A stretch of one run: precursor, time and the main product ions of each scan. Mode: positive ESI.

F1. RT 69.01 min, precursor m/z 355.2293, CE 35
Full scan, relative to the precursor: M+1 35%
{194.9096, 2}
{243.0424, 3}
{267.0404, 4}
{313.8272, 31}
{319.3616, 4}
{326.3818, 32}
{330.6937, 2}
{331.7434, 4}
{336.3933, 18}
{337.2980, 100}

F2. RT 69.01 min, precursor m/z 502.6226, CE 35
{179.1617, 6}
{185.0791, 15}
{243.2034, 8}
{256.2950, 8}
{278.9175, 20}
{281.3020, 13}
{291.8861, 12}
{305.1064, 7}
{322.8729, 12}
{324.2512, 11}
{369.4398, 14}
{377.1683, 28}
{411.4082, 9}
{415.9748, 19}
{427.4915, 28}
{429.4182, 15}
{430.2495, 12}
{439.4641, 19}
{444.9822, 7}
{456.1249, 30}
{457.3005, 33}
{461.1709, 81}
{466.6584, 14}
{467.3946, 37}
{469.3465, 22}
{484.2885, 100}
{485.3747, 85}
{486.5651, 60}

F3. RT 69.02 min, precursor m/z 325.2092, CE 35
{212.1629, 3}
{213.0816, 3}
{247.2757, 6}
{268.1556, 100}
{269.2234, 97}
{307.2112, 17}

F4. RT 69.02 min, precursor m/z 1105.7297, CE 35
{818.4791, 19}
{1050.9365, 100}
{1069.5427, 29}
{1083.8784, 43}
{1088.3267, 25}

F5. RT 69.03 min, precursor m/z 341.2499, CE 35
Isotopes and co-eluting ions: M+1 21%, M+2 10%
{121.0212, 3}
{122.9934, 2}
{134.9487, 3}
{147.0849, 3}
{174.9168, 4}
{189.1041, 2}
{217.1973, 3}
{218.1880, 3}
{247.1868, 7}
{301.0242, 3}
{306.3289, 3}
{313.8432, 5}
{323.3173, 48}
{324.2883, 100}

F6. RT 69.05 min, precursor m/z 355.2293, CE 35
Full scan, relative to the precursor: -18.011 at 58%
{197.1689, 3}
{243.1826, 2}
{267.0664, 3}
{313.8661, 29}
{319.3012, 5}
{331.7744, 4}
{337.2790, 100}

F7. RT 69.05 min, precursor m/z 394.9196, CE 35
{253.0971, 2}
{297.3105, 3}
{335.3581, 2}
{337.2603, 2}
{348.8873, 7}
{376.3437, 22}
{377.3768, 100}
{385.2444, 2}

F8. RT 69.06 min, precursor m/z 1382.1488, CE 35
{898.2996, 100}
{1307.4369, 24}
{1327.7241, 24}
{1364.6823, 98}

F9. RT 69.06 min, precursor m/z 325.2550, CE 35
{109.0655, 2}
{185.0217, 2}
{213.1342, 2}
{247.2708, 5}
{267.2066, 3}
{268.2051, 28}
{269.2686, 100}
{307.1950, 26}

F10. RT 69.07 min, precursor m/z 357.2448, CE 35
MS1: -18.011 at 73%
{121.0875, 2}
{263.1721, 9}
{269.3278, 2}
{296.2708, 2}
{311.3107, 5}
{315.3046, 2}
{316.0897, 6}
{321.2780, 8}
{328.4023, 2}
{338.3739, 30}
{339.3923, 100}

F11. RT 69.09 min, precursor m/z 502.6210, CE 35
{201.1098, 24}
{209.0508, 37}
{256.0325, 17}
{273.2930, 14}
{314.9102, 16}
{318.2966, 23}
{327.2471, 21}
{345.3833, 22}
{358.7278, 24}
{374.9868, 20}
{403.3162, 13}
{409.1128, 21}
{438.4298, 24}
{439.2550, 32}
{441.1418, 13}
{444.1062, 14}
{452.8881, 30}
{456.1916, 28}
{458.3148, 30}
{461.0702, 62}
{466.5506, 17}
{467.4752, 39}
{479.0027, 15}
{484.3974, 100}
{485.5616, 29}
{486.4484, 33}
{491.3391, 55}
{493.5582, 36}

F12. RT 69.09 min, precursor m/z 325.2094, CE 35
{185.1355, 2}
{212.1407, 5}
{213.1087, 2}
{247.2911, 6}
{267.1044, 2}
{268.1565, 98}
{269.2484, 100}
{307.1689, 23}

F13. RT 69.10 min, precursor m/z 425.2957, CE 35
{193.1400, 6}
{237.1930, 6}
{253.1198, 11}
{273.1489, 6}
{277.2374, 7}
{279.3112, 9}
{281.3377, 7}
{283.2944, 7}
{285.7745, 9}
{295.3474, 11}
{308.9603, 9}
{321.0071, 7}
{323.1141, 7}
{349.8514, 10}
{351.3929, 23}
{365.3089, 23}
{367.1767, 30}
{379.4069, 12}
{381.1278, 14}
{383.7426, 23}
{386.9049, 8}
{389.3871, 6}
{407.3584, 100}
{408.3418, 15}
{409.2193, 6}
{411.3761, 12}
{415.4525, 12}
{416.2180, 5}

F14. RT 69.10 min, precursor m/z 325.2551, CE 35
{211.1607, 4}
{213.1990, 4}
{247.2853, 5}
{268.1171, 27}
{269.1833, 100}
{307.1910, 24}

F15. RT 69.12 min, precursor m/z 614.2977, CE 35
{285.2003, 8}
{353.2070, 10}
{367.0588, 19}
{371.4142, 9}
{374.2207, 17}
{389.3361, 10}
{447.5239, 18}
{488.5687, 18}
{511.8527, 11}
{520.5040, 9}
{525.4329, 22}
{533.4225, 8}
{539.8310, 8}
{549.6089, 16}
{553.5554, 8}
{555.5023, 25}
{568.2640, 14}
{571.2980, 11}
{577.8844, 19}
{581.3613, 23}
{585.4902, 22}
{591.5286, 8}
{595.4363, 37}
{596.4345, 100}
{597.3331, 15}
{598.8036, 10}
{605.7612, 15}
{610.2296, 25}

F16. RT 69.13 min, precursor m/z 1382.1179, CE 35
{1377.2400, 100}

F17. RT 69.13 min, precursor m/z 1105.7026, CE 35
{505.4326, 16}
{643.8292, 7}
{1033.5055, 20}
{1077.7563, 42}
{1087.5245, 19}
{1090.1560, 71}
{1094.4183, 100}

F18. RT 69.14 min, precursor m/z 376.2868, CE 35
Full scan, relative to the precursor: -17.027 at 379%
{151.0566, 6}
{167.0387, 14}
{184.9566, 4}
{195.0403, 6}
{210.1931, 10}
{213.1041, 6}
{236.9352, 7}
{239.0845, 5}
{251.2396, 6}
{270.2524, 6}
{271.7808, 7}
{277.2302, 4}
{293.2568, 8}
{313.2238, 5}
{317.3251, 4}
{320.2282, 8}
{333.3098, 8}
{334.8159, 68}
{340.2206, 8}
{341.1920, 27}
{348.1300, 4}
{349.8706, 7}
{352.7127, 21}
{355.2191, 24}
{355.9605, 7}
{357.4130, 26}
{358.2338, 100}
{359.2328, 40}

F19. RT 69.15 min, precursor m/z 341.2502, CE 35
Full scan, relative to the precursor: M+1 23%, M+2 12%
{307.2302, 4}
{325.3682, 100}

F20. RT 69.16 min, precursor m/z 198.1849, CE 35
{67.0087, 17}
{68.9862, 52}
{70.9185, 13}
{72.0842, 15}
{78.9711, 14}
{80.9653, 40}
{83.0256, 100}
{85.0189, 10}
{86.0325, 26}
{93.0482, 36}
{95.0491, 42}
{99.0471, 5}
{100.1034, 23}
{107.0281, 50}
{109.1452, 9}
{111.0981, 34}
{114.1407, 17}
{121.1036, 40}
{123.0434, 5}
{125.0556, 19}
{128.1668, 21}
{135.0141, 14}
{139.1612, 8}
{156.1336, 19}
{157.0117, 22}
{163.1757, 20}
{180.1993, 20}
{181.1494, 8}

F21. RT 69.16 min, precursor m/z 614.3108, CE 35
{237.2431, 12}
{239.1252, 7}
{335.6709, 23}
{392.9629, 10}
{397.3275, 29}
{423.1890, 15}
{454.3329, 11}
{479.2153, 10}
{484.0223, 12}
{509.3839, 8}
{526.6669, 7}
{529.2980, 14}
{542.5714, 7}
{547.2547, 21}
{548.1409, 27}
{567.6691, 17}
{568.5057, 7}
{569.4078, 13}
{577.6440, 29}
{579.3226, 8}
{582.5558, 8}
{591.0652, 9}
{591.9821, 49}
{594.4877, 15}
{595.9778, 100}
{597.5757, 26}
{602.2739, 8}
{606.1149, 25}

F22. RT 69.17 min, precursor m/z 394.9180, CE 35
{209.2436, 2}
{267.2770, 5}
{348.3008, 2}
{349.2943, 2}
{353.6937, 4}
{365.0124, 3}
{377.3073, 100}
{379.1736, 2}

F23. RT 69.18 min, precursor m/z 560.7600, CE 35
{193.1926, 15}
{268.8748, 24}
{320.6821, 11}
{338.1205, 12}
{341.1842, 8}
{345.0196, 8}
{348.8232, 16}
{413.2802, 10}
{416.4489, 16}
{449.4180, 10}
{455.0993, 19}
{467.1158, 10}
{469.9308, 14}
{477.3240, 13}
{482.6918, 10}
{487.2677, 10}
{502.3787, 10}
{507.2055, 26}
{508.0215, 28}
{511.4947, 18}
{514.5338, 21}
{518.9703, 59}
{519.7298, 24}
{524.2016, 36}
{525.1630, 28}
{532.3428, 20}
{542.1288, 81}
{543.4865, 100}

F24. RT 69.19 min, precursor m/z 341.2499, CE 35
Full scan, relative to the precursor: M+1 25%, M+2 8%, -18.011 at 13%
{307.1904, 3}
{314.3521, 7}
{315.3633, 2}
{325.2944, 100}

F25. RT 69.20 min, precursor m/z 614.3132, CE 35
{271.2338, 21}
{281.9383, 17}
{330.3034, 12}
{350.7977, 15}
{360.6918, 12}
{383.3804, 13}
{395.4030, 16}
{453.4926, 11}
{457.4809, 17}
{464.3745, 14}
{483.6856, 13}
{486.0590, 20}
{495.9635, 25}
{496.9724, 19}
{502.0699, 30}
{521.1731, 13}
{531.9077, 15}
{558.2302, 27}
{567.6654, 14}
{569.5398, 18}
{576.4572, 14}
{577.9393, 14}
{581.7653, 34}
{591.6950, 19}
{595.6237, 50}
{596.3422, 100}
{597.5643, 23}
{604.9134, 18}

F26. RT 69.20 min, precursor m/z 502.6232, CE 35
{184.8106, 8}
{280.9086, 8}
{291.3355, 22}
{336.3685, 8}
{342.1816, 12}
{346.1909, 10}
{379.1443, 9}
{382.2187, 8}
{387.3771, 12}
{389.1337, 13}
{395.4128, 27}
{396.3469, 21}
{401.4515, 12}
{412.0915, 8}
{414.4209, 19}
{415.1039, 11}
{420.2895, 8}
{421.2459, 8}
{443.3437, 10}
{449.0781, 8}
{456.1133, 65}
{461.3616, 22}
{463.0139, 19}
{474.5707, 10}
{481.0401, 10}
{484.4960, 39}
{485.2729, 100}
{493.0060, 13}

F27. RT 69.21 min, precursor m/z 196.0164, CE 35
{109.9208, 5}
{124.0650, 3}
{133.0284, 3}
{135.0876, 4}
{138.0115, 77}
{139.0136, 12}
{149.0574, 3}
{150.1206, 3}
{151.1717, 5}
{152.0666, 6}
{152.8429, 2}
{154.9397, 100}
{159.1734, 2}
{168.0468, 2}
{172.8677, 4}
{183.8096, 5}

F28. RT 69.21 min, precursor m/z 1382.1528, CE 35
{1115.6809, 56}
{1265.7200, 100}
{1336.6769, 36}
{1363.8771, 57}

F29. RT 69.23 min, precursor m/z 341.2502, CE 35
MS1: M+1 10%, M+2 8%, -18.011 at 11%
{307.2223, 4}
{314.3056, 7}
{325.3014, 100}

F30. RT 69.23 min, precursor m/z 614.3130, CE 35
{223.2790, 13}
{235.2808, 8}
{267.0215, 18}
{284.9534, 17}
{389.9143, 30}
{409.3154, 9}
{451.0558, 8}
{457.2380, 13}
{467.6606, 44}
{509.3849, 23}
{519.8824, 21}
{524.5305, 17}
{540.5339, 13}
{542.5152, 11}
{554.9315, 18}
{563.5215, 14}
{568.1619, 21}
{568.9484, 16}
{570.9821, 8}
{577.3116, 30}
{581.4727, 9}
{588.0416, 25}
{591.0992, 22}
{595.3666, 45}
{596.3873, 100}
{597.2152, 7}
{598.6380, 8}
{600.0723, 9}

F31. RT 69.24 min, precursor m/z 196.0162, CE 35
{81.1105, 4}
{96.8995, 2}
{121.0525, 2}
{125.0312, 3}
{136.1154, 2}
{137.0281, 6}
{138.0118, 74}
{139.1236, 13}
{151.0657, 2}
{151.9070, 4}
{152.9994, 4}
{154.9871, 100}
{161.1344, 5}
{166.9505, 2}
{168.1088, 2}
{172.9040, 3}
{174.8094, 7}
{177.0418, 9}
{178.0181, 10}
{179.1303, 7}
{184.2355, 9}

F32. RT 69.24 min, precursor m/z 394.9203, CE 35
{282.1091, 2}
{297.0740, 2}
{338.7965, 2}
{349.1785, 5}
{354.1538, 2}
{377.2965, 100}
{377.9177, 3}
{379.3904, 2}
{380.6625, 3}

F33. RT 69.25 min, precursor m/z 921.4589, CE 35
{348.8430, 7}
{358.9754, 8}
{389.2239, 7}
{522.6761, 23}
{646.9661, 13}
{679.1208, 10}
{732.4572, 20}
{790.2443, 34}
{824.9461, 14}
{846.6220, 39}
{866.1778, 9}
{877.1092, 30}
{882.9855, 12}
{885.7529, 27}
{898.0397, 78}
{902.9044, 100}
{903.5409, 29}

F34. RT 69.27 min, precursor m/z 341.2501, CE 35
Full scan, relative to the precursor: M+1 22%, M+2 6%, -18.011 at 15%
{121.0796, 3}
{135.0284, 4}
{146.8638, 2}
{149.0879, 2}
{161.0672, 3}
{217.0664, 2}
{247.2979, 4}
{298.9880, 2}
{305.1779, 2}
{323.2350, 100}

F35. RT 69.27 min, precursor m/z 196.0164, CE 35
{89.0747, 3}
{95.0444, 4}
{125.0705, 2}
{132.9500, 2}
{135.1609, 3}
{138.0629, 71}
{139.0668, 13}
{151.0730, 4}
{151.9177, 9}
{154.9006, 100}
{164.0141, 2}
{167.1706, 3}
{168.1383, 3}
{172.8218, 7}
{176.9967, 14}
{178.0936, 13}
{181.1380, 6}
{186.7945, 3}

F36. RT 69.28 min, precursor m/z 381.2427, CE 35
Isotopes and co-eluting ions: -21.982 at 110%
{208.9767, 3}
{267.0962, 2}
{307.1193, 3}
{321.1664, 2}
{323.1155, 6}
{337.3978, 2}
{339.8090, 8}
{345.2145, 4}
{362.3988, 9}
{363.4064, 100}
{364.3277, 5}

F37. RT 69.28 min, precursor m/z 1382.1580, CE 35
{914.1371, 36}
{1230.2229, 12}
{1291.7178, 28}
{1337.4745, 26}
{1352.3225, 100}

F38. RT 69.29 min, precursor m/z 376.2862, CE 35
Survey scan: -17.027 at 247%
{112.9297, 3}
{123.0966, 3}
{170.9610, 6}
{181.2282, 4}
{241.2537, 5}
{277.2045, 7}
{283.2264, 3}
{293.1672, 3}
{299.0420, 12}
{301.2830, 3}
{315.3773, 7}
{316.0782, 10}
{318.3351, 5}
{321.3874, 4}
{327.2231, 4}
{334.8865, 33}
{335.7448, 5}
{341.0962, 54}
{342.0693, 6}
{346.1941, 9}
{349.2705, 7}
{351.0985, 8}
{352.3711, 4}
{355.2984, 5}
{358.2145, 100}
{359.1441, 70}
{364.1604, 17}
{367.2583, 11}

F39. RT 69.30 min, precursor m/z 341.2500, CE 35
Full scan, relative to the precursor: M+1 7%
{109.0723, 3}
{121.0069, 2}
{135.0699, 3}
{160.9577, 3}
{247.2545, 4}
{323.3118, 100}

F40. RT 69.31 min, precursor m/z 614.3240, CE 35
{192.7834, 12}
{317.2622, 33}
{336.1504, 12}
{355.1924, 10}
{383.3260, 10}
{386.4520, 14}
{395.6914, 22}
{403.4389, 14}
{468.9256, 28}
{482.2734, 15}
{502.1331, 12}
{511.7529, 14}
{550.5162, 16}
{553.5499, 25}
{558.7839, 43}
{567.7458, 74}
{568.4651, 31}
{569.3847, 19}
{570.3188, 54}
{576.2836, 14}
{584.3198, 17}
{587.2798, 28}
{592.8146, 38}
{594.5943, 13}
{595.8789, 100}
{596.5486, 32}
{597.5380, 71}
{605.2764, 49}

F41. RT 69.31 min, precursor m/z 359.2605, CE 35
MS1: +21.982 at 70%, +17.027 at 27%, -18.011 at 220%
{202.1084, 6}
{213.2009, 3}
{240.8397, 2}
{251.2442, 4}
{265.1921, 6}
{285.2668, 2}
{295.2842, 2}
{313.2985, 9}
{315.1768, 9}
{317.9273, 6}
{323.2835, 15}
{341.3100, 100}
{342.3814, 2}
{343.9545, 2}
{350.1870, 2}

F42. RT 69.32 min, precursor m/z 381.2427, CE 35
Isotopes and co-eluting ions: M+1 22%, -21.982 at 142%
{209.0244, 3}
{293.0106, 3}
{307.2936, 4}
{323.3745, 2}
{335.1235, 7}
{340.0499, 7}
{345.3324, 5}
{363.2499, 100}
{364.7843, 2}
{371.4141, 2}
{372.1178, 3}

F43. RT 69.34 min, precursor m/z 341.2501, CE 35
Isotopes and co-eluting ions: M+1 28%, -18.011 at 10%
{109.0928, 2}
{121.0506, 3}
{135.1074, 4}
{149.0924, 3}
{160.9149, 2}
{247.2532, 6}
{305.3135, 3}
{323.2658, 100}

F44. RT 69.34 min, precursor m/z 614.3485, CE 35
{238.9746, 13}
{308.3466, 25}
{323.1760, 15}
{331.2917, 14}
{335.1485, 16}
{336.2347, 19}
{377.9722, 14}
{380.9852, 16}
{387.4044, 13}
{394.0764, 16}
{415.4175, 17}
{482.4724, 19}
{492.5991, 17}
{508.1587, 16}
{524.7477, 16}
{541.3580, 21}
{568.3430, 16}
{572.4073, 33}
{581.4102, 13}
{586.1066, 13}
{586.7551, 26}
{588.0706, 15}
{591.1983, 15}
{593.1466, 32}
{595.7888, 100}
{596.5829, 46}
{597.4505, 45}
{604.6404, 15}

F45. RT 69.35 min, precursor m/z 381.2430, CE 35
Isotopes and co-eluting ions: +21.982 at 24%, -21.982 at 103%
{307.0577, 2}
{321.3263, 3}
{323.3546, 4}
{335.0595, 3}
{339.9736, 5}
{352.7805, 4}
{353.6801, 2}
{360.8758, 2}
{363.1946, 100}
{364.0982, 3}

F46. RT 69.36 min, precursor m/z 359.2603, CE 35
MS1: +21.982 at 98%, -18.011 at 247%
{202.1224, 2}
{247.2186, 2}
{251.1903, 8}
{255.0619, 2}
{265.2951, 3}
{271.2822, 2}
{296.6733, 3}
{313.3399, 5}
{315.7735, 3}
{318.2468, 3}
{323.2521, 11}
{341.3199, 100}
{350.0238, 4}

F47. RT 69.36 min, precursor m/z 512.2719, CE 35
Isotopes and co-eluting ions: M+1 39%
{261.1822, 7}
{265.2925, 7}
{287.1047, 8}
{288.2386, 12}
{295.2014, 13}
{321.3595, 20}
{349.0328, 12}
{367.2784, 10}
{377.3580, 13}
{389.2077, 13}
{409.4271, 41}
{415.1674, 13}
{416.0584, 16}
{423.0018, 13}
{450.2509, 8}
{459.9310, 8}
{466.1034, 15}
{467.1470, 57}
{468.3800, 11}
{470.9929, 9}
{473.2448, 12}
{476.1196, 36}
{479.7952, 14}
{482.1827, 7}
{492.1656, 11}
{493.9010, 100}
{494.5737, 53}
{495.3067, 42}

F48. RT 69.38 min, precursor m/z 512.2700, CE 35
{211.1389, 14}
{238.2756, 11}
{280.8965, 13}
{302.1554, 14}
{363.2191, 12}
{364.3704, 11}
{377.7779, 17}
{413.4120, 10}
{423.8189, 21}
{429.8019, 19}
{438.7867, 10}
{451.6937, 21}
{453.7679, 27}
{458.7931, 11}
{464.9308, 18}
{466.0216, 38}
{468.7839, 11}
{470.5582, 69}
{472.7620, 11}
{476.5640, 47}
{482.4858, 14}
{483.3954, 23}
{484.9738, 15}
{493.8381, 100}
{494.6686, 14}
{495.2739, 25}
{503.0443, 15}
{503.7762, 22}

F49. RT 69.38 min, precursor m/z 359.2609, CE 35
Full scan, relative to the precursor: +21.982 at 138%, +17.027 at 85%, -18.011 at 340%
{134.8247, 3}
{202.1929, 3}
{251.2368, 5}
{265.3141, 5}
{287.2412, 2}
{296.2630, 2}
{297.0022, 2}
{313.0249, 3}
{315.3030, 5}
{316.1707, 3}
{317.0377, 2}
{317.8042, 2}
{323.3194, 7}
{330.2473, 2}
{341.2860, 100}
{342.3113, 2}
{349.8279, 4}
{354.9551, 3}

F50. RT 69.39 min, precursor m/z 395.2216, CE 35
{281.2968, 3}
{301.1544, 2}
{335.2402, 5}
{337.1315, 5}
{377.3227, 100}
{378.6616, 4}

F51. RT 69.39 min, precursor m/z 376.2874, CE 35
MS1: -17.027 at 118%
{149.1350, 4}
{171.1264, 9}
{209.1892, 8}
{215.0854, 6}
{220.8677, 4}
{266.1683, 5}
{271.2871, 6}
{285.1609, 4}
{292.2068, 7}
{293.0168, 4}
{296.7861, 6}
{308.8776, 15}
{313.2741, 25}
{315.3060, 6}
{318.3295, 4}
{319.2820, 5}
{330.2122, 6}
{331.0843, 6}
{333.8759, 6}
{334.7878, 46}
{340.2533, 21}
{341.2164, 60}
{345.1627, 4}
{348.7757, 13}
{355.0134, 14}
{358.2420, 100}
{359.2033, 75}
{364.8719, 13}

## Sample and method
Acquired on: LTQ-FT (Thermo Fisher Scientific)
Run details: blank or medium control
Study: LC-MS analysis of parsley
